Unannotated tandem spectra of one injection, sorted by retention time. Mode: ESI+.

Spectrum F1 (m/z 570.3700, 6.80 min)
Dominant [> 70 %]: m/z 570.3667
Trace [≤ 10 %]: m/z 133.0852 89.0597 145.1220 173.1171 105.0733 567.8586 123.0790 371.1562 279.1223 165.0472 123.0433 97.0640 164.9264 267.1180 125.0191 173.0954

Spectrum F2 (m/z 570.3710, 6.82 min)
Dominant [> 70 %]: m/z 570.3668
Trace [≤ 10 %]: m/z 133.0847 89.0609 567.3571 195.0964 568.6838 567.2999 137.0528 329.1444 455.3571 99.0459 101.0961

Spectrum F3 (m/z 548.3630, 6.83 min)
Dominant [> 70 %]: m/z 371.1658 89.0592
Major [30–70 %]: m/z 103.0732 546.3485 279.1217 193.0894 253.1031
Minor [10–30 %]: m/z 123.0785 133.0874 157.0891 509.2991 101.0575 372.1581

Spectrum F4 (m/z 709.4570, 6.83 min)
Dominant [> 70 %]: m/z 709.4533
Trace [≤ 10 %]: m/z 193.0848 89.0601 133.0859 371.1621 123.0436 389.1285 383.1736 131.0712 147.1041

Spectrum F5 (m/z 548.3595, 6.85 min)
Dominant [> 70 %]: m/z 548.3546
Trace [≤ 10 %]: m/z 371.1644 545.3555 89.0588 372.1710 133.0899 103.0720 123.0812 159.1369 189.0417

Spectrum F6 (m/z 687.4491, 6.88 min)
Dominant [> 70 %]: m/z 687.4445
Trace [≤ 10 %]: m/z 133.0874 159.1383 255.1227 89.0587 109.1024

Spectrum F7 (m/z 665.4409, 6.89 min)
Dominant [> 70 %]: m/z 665.4351
Trace [≤ 10 %]: m/z 89.0601 662.4270 133.0874 371.1694 209.0770

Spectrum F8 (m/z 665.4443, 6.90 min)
Dominant [> 70 %]: m/z 665.4404
Trace [≤ 10 %]: m/z 101.0980 177.1099 371.1727 385.1884 325.1713

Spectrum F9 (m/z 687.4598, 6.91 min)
Dominant [> 70 %]: m/z 687.4516
Trace [≤ 10 %]: m/z 133.0874 179.1061 467.2106

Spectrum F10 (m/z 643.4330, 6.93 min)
Dominant [> 70 %]: m/z 643.4269
Trace [≤ 10 %]: m/z 89.0599 123.0424 640.4036 177.1156 641.4152

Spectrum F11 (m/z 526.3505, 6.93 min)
Dominant [> 70 %]: m/z 526.3508
Trace [≤ 10 %]: m/z 89.0608 123.0818 175.0396 209.0796 523.3188 249.1226

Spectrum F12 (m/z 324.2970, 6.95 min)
Dominant [> 70 %]: m/z 264.2747
Minor [10–30 %]: m/z 265.2771 252.2732
Trace [≤ 10 %]: m/z 95.0885 109.0668 77.0066 83.0866 265.1149 235.1364 82.0633 123.0813

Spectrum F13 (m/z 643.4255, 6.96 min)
Dominant [> 70 %]: m/z 643.4246
Trace [≤ 10 %]: m/z 561.4036 562.4068 640.4321 133.0873 641.4242 223.1015 89.0611 237.1166 177.1141 145.1239 177.0946 101.0608 137.0614 147.1073 641.3085 159.1437

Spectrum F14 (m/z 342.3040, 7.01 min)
Dominant [> 70 %]: m/z 264.2714
Minor [10–30 %]: m/z 265.2742 252.2708
Trace [≤ 10 %]: m/z 282.2829 82.0655 253.2743 266.2783

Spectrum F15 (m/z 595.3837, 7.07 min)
Dominant [> 70 %]: m/z 595.3840
Trace [≤ 10 %]: m/z 593.0406 592.7054 593.3737 133.0867 123.0394 209.0769 593.7065

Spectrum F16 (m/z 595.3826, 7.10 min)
Dominant [> 70 %]: m/z 595.3814
Trace [≤ 10 %]: m/z 592.3853 311.1416 592.7130 137.0548 593.3716 251.1640 237.1137 123.0390 293.1730 176.9944

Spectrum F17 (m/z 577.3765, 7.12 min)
Dominant [> 70 %]: m/z 577.3734
Trace [≤ 10 %]: m/z 575.4073 133.0836 89.0585 371.1664 137.1315

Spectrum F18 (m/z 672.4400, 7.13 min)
Dominant [> 70 %]: m/z 672.4347
Trace [≤ 10 %]: m/z 386.1844 133.0851 369.1866 670.7825

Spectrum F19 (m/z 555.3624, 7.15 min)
Dominant [> 70 %]: m/z 555.3623
Minor [10–30 %]: m/z 552.3591 133.0857 123.0402
Trace [≤ 10 %]: m/z 237.1067 541.2628 553.2645 553.3588 513.2690 177.0853 123.1218 451.2237 295.1474 385.1794 369.1874 552.3116 247.0628 195.0961

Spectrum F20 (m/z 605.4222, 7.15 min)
Dominant [> 70 %]: m/z 605.4259
Trace [≤ 10 %]: m/z 123.0416 339.1460 405.2330

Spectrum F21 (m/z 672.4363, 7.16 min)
Dominant [> 70 %]: m/z 672.4370
Trace [≤ 10 %]: m/z 123.0410 670.7513 385.1735 181.0823

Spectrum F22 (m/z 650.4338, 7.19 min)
Dominant [> 70 %]: m/z 123.0403
Major [30–70 %]: m/z 145.1235 237.1148 177.0897 295.1126 163.0353 223.0962

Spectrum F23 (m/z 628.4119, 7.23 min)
Dominant [> 70 %]: m/z 628.4095
Trace [≤ 10 %]: m/z 137.0563 626.7224 133.0856 195.0984 89.0577 385.1765 237.1147 269.1357 625.3661 196.9735 497.1422

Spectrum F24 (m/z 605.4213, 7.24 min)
Dominant [> 70 %]: m/z 605.4228
Trace [≤ 10 %]: m/z 322.2488 137.0561 209.0806 123.0410 603.3853 321.2361

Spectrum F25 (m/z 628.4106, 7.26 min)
Dominant [> 70 %]: m/z 628.4080
Trace [≤ 10 %]: m/z 89.0594 339.1406 277.1060 237.0845 80.9480 321.2452 626.7297 133.0832 251.1235 313.1633 237.1588

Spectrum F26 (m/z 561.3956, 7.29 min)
Dominant [> 70 %]: m/z 561.3986
Minor [10–30 %]: m/z 513.2632
Trace [≤ 10 %]: m/z 541.2616 514.2661 137.0592 394.2083 542.2556 123.0406 80.9452 457.1970 123.0782 431.1795

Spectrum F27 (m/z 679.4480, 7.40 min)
Dominant [> 70 %]: m/z 679.4460
Minor [10–30 %]: m/z 147.1013
Trace [≤ 10 %]: m/z 305.2092 222.1532 676.0955 81.0679

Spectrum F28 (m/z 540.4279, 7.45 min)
Dominant [> 70 %]: m/z 340.3226
Major [30–70 %]: m/z 283.2655
Minor [10–30 %]: m/z 341.3237 540.4200 123.1156 102.0899
Trace [≤ 10 %]: m/z 366.3436 284.2693 174.1299 295.1548 235.1347 123.0803 193.0810 123.0427 537.2974 181.0824 279.1646 256.2719

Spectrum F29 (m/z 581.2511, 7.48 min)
Dominant [> 70 %]: m/z 581.2514
Minor [10–30 %]: m/z 579.3859
Trace [≤ 10 %]: m/z 123.0403 311.1428 323.1444 211.0973 181.0847

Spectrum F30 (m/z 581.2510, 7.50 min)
Dominant [> 70 %]: m/z 581.2501
Minor [10–30 %]: m/z 579.3799
Trace [≤ 10 %]: m/z 179.1060 295.1479 579.2506

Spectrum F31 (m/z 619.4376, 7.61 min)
Dominant [> 70 %]: m/z 540.0053
Major [30–70 %]: m/z 477.9883
Minor [10–30 %]: m/z 558.0164 393.9688 619.4385 455.9853 475.9948 413.9752 415.9730 331.9560
Trace [≤ 10 %]: m/z 351.9617 541.0103 373.9669 333.9533 269.9413 457.9836 353.9548 329.9571 478.9851 290.9225 309.9455 395.9663

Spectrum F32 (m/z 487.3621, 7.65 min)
Dominant [> 70 %]: m/z 487.3618
Trace [≤ 10 %]: m/z 485.1074 137.0569 209.0797 123.0423 121.0637 349.2072 111.0813 151.0709

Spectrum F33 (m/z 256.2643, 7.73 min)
Dominant [> 70 %]: m/z 256.2643
Minor [10–30 %]: m/z 102.0899
Trace [≤ 10 %]: m/z 88.0752 74.0596 100.0762 137.0939

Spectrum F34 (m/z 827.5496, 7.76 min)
Dominant [> 70 %]: m/z 827.5484
Trace [≤ 10 %]: m/z 123.0426 209.0804

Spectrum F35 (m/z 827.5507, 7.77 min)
Dominant [> 70 %]: m/z 827.5491
Trace [≤ 10 %]: m/z 265.1075 181.0822 237.1075 825.4679

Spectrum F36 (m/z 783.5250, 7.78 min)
Dominant [> 70 %]: m/z 783.5229
Trace [≤ 10 %]: m/z 782.0173 781.5116 443.2209 137.0600 323.1502 267.1259

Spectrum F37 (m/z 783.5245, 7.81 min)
Dominant [> 70 %]: m/z 783.5263
Minor [10–30 %]: m/z 237.1088
Trace [≤ 10 %]: m/z 781.4423 181.0836 780.4276 137.0582 367.1704

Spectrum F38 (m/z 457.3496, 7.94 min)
Dominant [> 70 %]: m/z 457.3521
Minor [10–30 %]: m/z 455.2230
Trace [≤ 10 %]: m/z 137.0560 311.1463 293.1368 121.0607 123.0809 109.1013 209.0739 123.0422 267.1199 97.0653

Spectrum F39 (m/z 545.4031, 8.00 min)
Dominant [> 70 %]: m/z 545.4020
Trace [≤ 10 %]: m/z 223.0905 167.0701 237.1106 137.0579 177.0946 123.0377

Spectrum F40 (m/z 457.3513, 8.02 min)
Dominant [> 70 %]: m/z 457.3497
Trace [≤ 10 %]: m/z 237.1072 181.0821 251.1236 171.0308 193.0841

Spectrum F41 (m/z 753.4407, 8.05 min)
Dominant [> 70 %]: m/z 753.4404
Trace [≤ 10 %]: m/z 123.0400 197.0776 751.4449 177.0900 397.1843 421.2242 295.1545 441.2080 641.3298 179.0692

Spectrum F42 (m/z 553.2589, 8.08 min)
Dominant [> 70 %]: m/z 553.2551
Minor [10–30 %]: m/z 550.6401
Trace [≤ 10 %]: m/z 237.1097 311.1456 419.1791 123.0424 551.2756 223.0914 293.1838 193.0861 309.1693 209.0790 295.1494 311.1868 550.3563

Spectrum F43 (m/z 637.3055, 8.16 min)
Dominant [> 70 %]: m/z 581.2441
Major [30–70 %]: m/z 393.0862 337.0219 525.1835
Minor [10–30 %]: m/z 582.2451 637.3032 526.1860 147.1176
Trace [≤ 10 %]: m/z 469.1172 338.0280 583.2409 239.0473 394.0910 237.1088 209.0772 526.2281 295.1479 470.1222 283.1144 527.1867 227.0451 351.1807

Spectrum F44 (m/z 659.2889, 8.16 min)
Dominant [> 70 %]: m/z 659.2893
Trace [≤ 10 %]: m/z 193.0883 345.1909 237.1078 200.9510 351.2078 125.0201 181.0808

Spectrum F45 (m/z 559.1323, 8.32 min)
Dominant [> 70 %]: m/z 559.1318
Minor [10–30 %]: m/z 197.0771
Trace [≤ 10 %]: m/z 301.2070 181.0837 295.1547 556.3616 255.1159 182.0907 123.0422 556.8546 557.2838 223.0900 224.0676 209.0732 153.0405

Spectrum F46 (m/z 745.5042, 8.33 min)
Dominant [> 70 %]: m/z 745.5099
Trace [≤ 10 %]: m/z 137.0564 237.1060 401.1819 195.1027 165.1029 457.2087 121.0658 369.1783 165.0551 207.1007 251.1318 269.1443 293.1331 295.1537 197.0777

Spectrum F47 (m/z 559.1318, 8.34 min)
Dominant [> 70 %]: m/z 559.1320
Trace [≤ 10 %]: m/z 123.0395 237.1077 357.0700 271.1180 556.3555 181.0803 179.1035 195.1016 385.1896 557.3519 211.0927 209.0792 441.2071 297.1324 313.1652

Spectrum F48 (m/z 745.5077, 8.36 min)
Dominant [> 70 %]: m/z 745.5068
Minor [10–30 %]: m/z 211.0955
Trace [≤ 10 %]: m/z 195.0992 381.1932 311.1454 323.1458 271.1110 165.0965 137.0574 369.1935 325.1591 225.0793 371.1969

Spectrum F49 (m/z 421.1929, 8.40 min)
Dominant [> 70 %]: m/z 421.1956
Minor [10–30 %]: m/z 393.1982
Trace [≤ 10 %]: m/z 193.0806 363.1800 395.1998 235.1292 257.1476 237.1143 123.0448 419.2024 394.1996 293.1391 363.1467 137.0923 393.1555

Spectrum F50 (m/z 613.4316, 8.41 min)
Dominant [> 70 %]: m/z 613.4274
Minor [10–30 %]: m/z 237.1103
Trace [≤ 10 %]: m/z 279.1176 181.0838 197.0753 611.3185 255.1190 235.1430 137.0538 195.1026 193.0777 177.0881 123.0406 611.3872 585.3800 267.1214 307.1519 309.1743

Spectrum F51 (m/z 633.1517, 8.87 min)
Dominant [> 70 %]: m/z 633.1500
Trace [≤ 10 %]: m/z 631.4452 357.0723 197.0800 631.3616 181.0839 123.0793 179.0685 353.1574 123.0410 326.1814 369.1868 631.4942 327.1400 167.0322 269.1314 253.1395 249.1880

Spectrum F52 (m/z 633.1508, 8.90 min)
Dominant [> 70 %]: m/z 633.1507
Trace [≤ 10 %]: m/z 357.0660 197.0765 223.0635 242.8424 300.0576 123.0392 195.0999 193.0882 361.0250 631.4434 355.1768 277.1427 311.1559 301.0591 355.0645 631.4939 293.1325 181.0828 631.2972 179.1061 369.1866

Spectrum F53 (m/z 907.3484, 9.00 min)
Dominant [> 70 %]: m/z 907.3489
Trace [≤ 10 %]: m/z 123.0395 425.2138 197.0793 341.1585 469.2432 385.1859

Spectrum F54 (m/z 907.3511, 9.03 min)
Dominant [> 70 %]: m/z 907.3484
Trace [≤ 10 %]: m/z 333.1348 515.1957 235.0930

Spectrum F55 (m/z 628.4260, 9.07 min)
Dominant [> 70 %]: m/z 291.0916
Minor [10–30 %]: m/z 279.0915 292.0931
Trace [≤ 10 %]: m/z 123.0415 293.0933 227.1311 197.0745 295.1589 193.0800 237.1116 329.1555 181.0806 121.0627 204.0417 311.1418 625.0310 625.3119 355.0704 253.1035 325.1722 271.1253 223.0934

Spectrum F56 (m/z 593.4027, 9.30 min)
Dominant [> 70 %]: m/z 593.4015
Trace [≤ 10 %]: m/z 237.1077 481.2803 311.1493 123.0409 255.1234 591.3749 253.1480 251.1284 181.0817 295.1508 235.1273 165.0506 211.0917 129.0526 281.1770 293.1383 138.0596 591.2886 363.2554 310.3088 421.1812

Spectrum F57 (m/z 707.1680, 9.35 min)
Dominant [> 70 %]: m/z 707.1655
Trace [≤ 10 %]: m/z 123.0442 181.0864 357.0710 251.1299 195.1004 267.1178 209.0840 295.1520 137.0557 311.1439 343.0113 329.1626 704.5410 705.5085 407.1997 184.8912 227.0391 265.1073 341.1526 237.1000 349.2014

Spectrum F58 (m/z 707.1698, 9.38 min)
Dominant [> 70 %]: m/z 707.1687
Trace [≤ 10 %]: m/z 181.0824 123.0424 237.1128 355.0719 361.0240 209.0786 395.1484 329.1573 299.0588 137.0581 223.0941 300.0703 301.0650 223.0605 357.0680 439.2268 179.0664 425.2193 704.5507 183.0990 179.1088

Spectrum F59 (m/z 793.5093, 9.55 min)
Dominant [> 70 %]: m/z 793.5103
Trace [≤ 10 %]: m/z 195.0988 237.1087 311.1447 451.2402 207.0971 211.0959 271.1143 197.0789 251.1378 265.1034 437.1909 791.4927 351.1694 123.0428 209.0763 181.0802 179.1021 172.9811 191.0274 681.3917 445.2524

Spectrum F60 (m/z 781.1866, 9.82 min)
Dominant [> 70 %]: m/z 781.1882
Trace [≤ 10 %]: m/z 357.0688 351.1792 356.0651 197.0784 299.0568 181.0852 267.1206 295.1499 369.1924 373.1035 355.0690 309.1330 393.2316 401.1750 287.0078 209.0786 779.4069 395.2061 300.0558 238.1151 223.0645

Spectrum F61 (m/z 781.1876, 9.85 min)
Dominant [> 70 %]: m/z 781.1871
Trace [≤ 10 %]: m/z 356.0692 137.0565 357.0656 123.0420 197.0781 181.0852 251.1221 211.0928 355.0729 267.1209 359.0266 369.1874 300.0625 299.0588 237.1095 431.0930 271.1147 301.0628 415.1948 311.1426 779.3946

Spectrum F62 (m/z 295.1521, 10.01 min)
Dominant [> 70 %]: m/z 179.0672 237.1096
Major [30–70 %]: m/z 235.0954
Minor [10–30 %]: m/z 123.0405 195.1020 295.1543 181.0815 235.1281 238.1134 293.1382
Trace [≤ 10 %]: m/z 123.0796 221.1176 137.0949 236.0989 180.0738 91.0530 209.0813 196.1038 236.1359 137.0551

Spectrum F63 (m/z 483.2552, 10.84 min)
Dominant [> 70 %]: m/z 237.1099
Major [30–70 %]: m/z 295.1514 195.0999 181.0838 123.0411 235.1304
Minor [10–30 %]: m/z 223.0929 179.0696 209.0788 481.2424 293.1363 483.2574 481.2740 193.0819 197.0779 267.1201 311.1435 251.1257 221.1139 307.1545 295.1169 137.0579

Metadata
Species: Ceratotherium simum simum
Instrument: maXis
Preparation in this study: Serum extracted with methanol; C18 reversed-phase UHPLC on Bruker maXis Q-TOF, positive mode LC-MS/MS.
Study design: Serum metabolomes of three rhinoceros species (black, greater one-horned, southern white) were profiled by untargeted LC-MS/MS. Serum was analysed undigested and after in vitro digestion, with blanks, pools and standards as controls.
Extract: methanol
Material: serum
Treatment: digested
Project: SD Zoo - Rhino serum - 2020
Keywords: Rhino, serum metabolome
